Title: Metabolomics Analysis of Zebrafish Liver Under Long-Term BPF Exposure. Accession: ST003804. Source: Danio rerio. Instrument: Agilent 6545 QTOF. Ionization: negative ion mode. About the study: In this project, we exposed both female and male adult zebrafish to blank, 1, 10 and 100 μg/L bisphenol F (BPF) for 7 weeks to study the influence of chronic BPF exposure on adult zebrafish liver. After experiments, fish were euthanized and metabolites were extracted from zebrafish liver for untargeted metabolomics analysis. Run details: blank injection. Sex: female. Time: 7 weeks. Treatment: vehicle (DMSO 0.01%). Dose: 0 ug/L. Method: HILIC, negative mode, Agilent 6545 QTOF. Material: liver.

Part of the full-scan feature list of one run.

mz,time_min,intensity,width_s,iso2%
154.949,4.90,6.6e2,10,-
211.029,4.91,1.5e3,8,-
290.037,4.91,8.3e2,5,-
140.073,4.91,4.8e2,70,-
173.959,4.91,4.7e2,7,-
187.037,4.91,4.6e2,6,-
116.073,4.93,5.9e3,7,-
117.020,4.93,4.3e2,18,-
88.042,4.95,5.6e2,5,-
105.020,4.98,4.8e2,9,-
114.057,5.00,6.3e3,8,-
171.067,5.00,1.7e3,8,-
282.085,5.01,9.5e2,9,-
173.057,5.01,9.4e2,8,-
226.013,5.01,5.7e2,13,-
112.989,5.03,5.3e2,50,-
199.806,5.05,1.8e3,7,-
134.896,5.05,7.6e2,8,-
96.971,5.06,1.3e4,8,-
226.997,5.06,7.8e3,15,34
98.968,5.06,4.0e3,8,-
197.809,5.06,3.5e3,6,-
195.812,5.06,2.9e3,6,-
246.058,5.06,7.4e2,10,-
134.866,5.06,6.6e2,8,-
132.868,5.06,6.4e2,8,-
175.073,5.06,4.6e2,5,-
208.987,5.06,4.5e2,11,-
212.069,5.08,8.6e2,8,-
130.958,5.08,6.6e2,12,-
138.024,5.10,1.9e3,7,-
212.024,5.10,1.2e3,9,-
255.823,5.10,1.0e3,8,-
257.819,5.10,9.1e2,8,-
215.034,5.10,7.9e2,11,-
292.087,5.10,5.8e2,18,-
259.816,5.10,5.2e2,5,-
132.031,5.10,5.1e2,7,-
330.918,5.10,4.7e2,7,-
311.989,5.10,4.4e2,10,-
208.935,5.11,8.7e3,14,-
210.933,5.11,3.8e3,15,-
209.935,5.11,8.1e2,13,-
286.912,5.13,1.1e3,14,-
149.047,5.13,6.1e2,7,-
346.871,5.13,5.7e2,15,-
125.900,5.13,5.2e2,18,-
170.834,5.16,6.4e2,12,-
123.903,5.16,5.9e2,24,-
288.910,5.16,5.0e2,13,-
135.031,5.21,5.2e3,8,-
191.021,5.21,3.5e3,34,-
129.020,5.23,2.1e3,60,-
345.007,5.23,5.0e2,13,-
390.982,5.23,4.4e2,11,-
171.042,5.25,7.2e2,9,-
308.996,5.25,5.4e2,7,-
310.903,5.25,5.0e2,21,-
336.899,5.26,8.7e2,14,-
220.083,5.26,5.4e2,11,-
116.037,5.26,4.7e2,9,-
152.003,5.28,6.0e2,11,-
173.010,5.30,4.0e3,27,-
310.097,5.30,3.6e3,8,-
337.906,5.30,1.2e3,83,-
132.031,5.30,6.6e2,9,-
88.041,5.33,6.1e2,7,-
215.057,5.35,6.4e2,32,-
305.012,5.35,6.2e2,7,-
131.047,5.35,5.2e2,7,-
173.959,5.36,7.2e2,23,-
212.061,5.36,4.9e2,9,-
173.056,5.36,4.6e2,7,-
180.068,5.38,2.9e3,8,-
354.032,5.38,1.9e3,8,-
189.005,5.38,8.3e2,51,-
174.957,5.38,5.3e2,24,-
222.099,5.38,5.3e2,5,-
339.904,5.38,4.7e2,90,-
194.907,5.45,1.7e3,50,-
232.926,5.45,9.5e2,30,-
165.042,5.46,7.9e3,8,-
154.948,5.46,1.2e3,24,-
172.959,5.48,5.6e3,25,-
301.017,5.48,6.0e2,7,-
280.086,5.50,6.2e3,8,-
127.052,5.50,1.4e3,8,-
316.982,5.51,5.6e2,5,-
102.057,5.53,1.4e3,9,-
308.996,5.53,1.1e3,7,-
239.004,5.53,9.0e2,7,-
111.010,5.53,4.9e2,49,-
135.031,5.54,1.7e4,9,-
334.992,5.54,8.0e2,7,-
327.057,5.54,7.3e2,8,-
236.079,5.56,5.6e2,8,-
96.979,5.58,7.2e2,34,-
216.099,5.58,4.6e2,9,-
168.079,5.58,4.4e2,5,-
366.106,5.59,8.9e2,11,-
